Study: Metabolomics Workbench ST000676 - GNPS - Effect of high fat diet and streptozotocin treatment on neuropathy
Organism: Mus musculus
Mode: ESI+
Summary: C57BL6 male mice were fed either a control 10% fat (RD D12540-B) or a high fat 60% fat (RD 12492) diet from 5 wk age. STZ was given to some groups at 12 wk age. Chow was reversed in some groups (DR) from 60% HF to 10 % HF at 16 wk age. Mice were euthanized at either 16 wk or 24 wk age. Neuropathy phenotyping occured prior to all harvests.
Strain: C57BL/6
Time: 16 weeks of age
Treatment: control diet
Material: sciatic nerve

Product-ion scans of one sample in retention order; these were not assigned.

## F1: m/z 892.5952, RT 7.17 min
LOW: 264.266, 874.644, 650.642, 774.629, 834.616
MID: 812.691, 632.632, 774.595
TOP: 794.687, 707.596

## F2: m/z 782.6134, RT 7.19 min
LOW: 577.508, 627.529, 502.299, 780.099
MID: 723.497, 599.505
HIGH: 602.584, 184.073
TOP: 641.549, 620.593

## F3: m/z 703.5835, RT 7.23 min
MID: 391.280, 390.276, 685.536
HIGH: 364.261, 365.264, 313.274, 314.277
TOP: 340.292, 339.289, 562.526

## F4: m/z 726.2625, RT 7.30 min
MID: 339.297
HIGH: 587.536, 339.279, 390.283, 585.553, 390.267
TOP: 388.261, 337.276

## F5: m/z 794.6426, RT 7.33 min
LOW: 614.596
MID: 776.642
HIGH: 184.073
TOP: 653.550

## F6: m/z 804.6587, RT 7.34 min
LOW: 390.278, 540.333, 416.289, 619.569
MID: 663.570, 415.319, 184.073, 388.258
HIGH: 417.336
TOP: 746.603

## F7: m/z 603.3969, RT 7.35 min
MID: 265.278
TOP: 585.569, 264.260, 585.593

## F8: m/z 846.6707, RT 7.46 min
LOW: 184.073
HIGH: 661.610
TOP: 788.614

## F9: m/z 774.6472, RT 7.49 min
LOW: 631.563, 339.288, 185.075, 577.520
MID: 605.551, 632.569
HIGH: 594.581
TOP: 633.571, 184.073, 612.591

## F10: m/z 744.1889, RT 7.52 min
LOW: 605.504, 605.558, 589.546
MID: 184.072, 339.289, 340.292, 602.554, 405.299, 603.558
TOP: 603.527

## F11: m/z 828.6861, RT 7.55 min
LOW: 793.663, 811.677, 810.671, 630.608, 664.616
MID: 665.626, 647.613
HIGH: 648.617
TOP: 828.678, 666.629

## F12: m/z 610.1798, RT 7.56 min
LOW: 281.051, 221.085, 266.999, 400.982, 593.520
MID: 311.258, 339.289
HIGH: 575.503, 355.070
TOP: 610.181

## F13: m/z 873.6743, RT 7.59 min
LOW: 815.629
MID: 687.628
TOP: 688.631

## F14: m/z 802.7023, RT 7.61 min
LOW: 785.671, 620.597
MID: 621.602, 605.547, 784.653, 184.073, 638.607
HIGH: 622.604, 639.610
TOP: 640.615

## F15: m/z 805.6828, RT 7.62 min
LOW: 787.577, 537.322, 536.314
MID: 747.609
HIGH: 664.574, 392.293, 184.073, 393.295
TOP: 414.309, 413.304

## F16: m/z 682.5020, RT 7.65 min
LOW: 497.271, 552.330, 608.397, 496.268, 664.459, 440.208
MID: 609.396, 553.332
TOP: 665.459

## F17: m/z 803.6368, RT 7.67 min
LOW: 785.659, 624.564, 184.073, 341.305, 339.289, 342.310
MID: 606.550, 641.625, 623.616
TOP: 803.646

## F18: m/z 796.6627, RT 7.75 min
LOW: 598.594, 634.609, 264.268, 655.567
MID: 262.252
HIGH: 616.598
TOP: 778.652, 796.660

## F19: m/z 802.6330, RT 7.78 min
LOW: 621.599, 603.588, 264.268, 265.271, 602.586
MID: 184.073, 622.603, 604.593
HIGH: 784.656
TOP: 802.641

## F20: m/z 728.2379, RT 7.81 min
LOW: 292.301, 587.516, 462.304
MID: 587.544, 390.264
HIGH: 390.282
TOP: 339.287

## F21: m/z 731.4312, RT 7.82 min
LOW: 308.301, 589.554
MID: 463.300, 713.565, 462.297
TOP: 339.288, 340.292, 392.292, 590.557, 393.295

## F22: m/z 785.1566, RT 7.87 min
LOW: 622.611, 282.278, 587.594, 252.267
MID: 586.589, 605.603
HIGH: 604.599, 264.268, 767.656
TOP: 766.652

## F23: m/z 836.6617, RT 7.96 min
LOW: 653.597, 656.632, 638.624, 264.268, 776.591, 652.596, 674.646
MID: 818.680, 777.594
TOP: 836.669

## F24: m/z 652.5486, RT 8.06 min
LOW: 575.500, 633.638
MID: 381.299, 547.470, 355.282, 407.317, 379.283, 616.612
TOP: 634.635, 652.545

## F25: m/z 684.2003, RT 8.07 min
LOW: 355.070, 221.082, 281.052, 207.035, 267.001, 147.066, 295.098
MID: 429.091, 341.020
TOP: 684.202

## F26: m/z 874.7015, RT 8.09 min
LOW: 184.072
HIGH: 689.642
TOP: 816.646

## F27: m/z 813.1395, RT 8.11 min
LOW: 284.294, 794.677, 614.623, 266.284, 302.305
MID: 651.648, 633.636, 184.073
TOP: 650.642, 632.632

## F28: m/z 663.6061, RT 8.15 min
MID: 287.236, 362.276, 288.239, 361.274, 645.641, 607.390
TOP: 342.307, 341.305, 646.547, 628.536

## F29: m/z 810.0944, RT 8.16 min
LOW: 264.269, 612.605
MID: 393.294, 648.630
HIGH: 792.670, 417.338, 630.618, 668.604, 392.291
TOP: 418.338

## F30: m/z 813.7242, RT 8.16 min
LOW: 650.645, 632.628, 811.088, 125.000
MID: 633.636, 795.675
HIGH: 651.647
TOP: 184.073
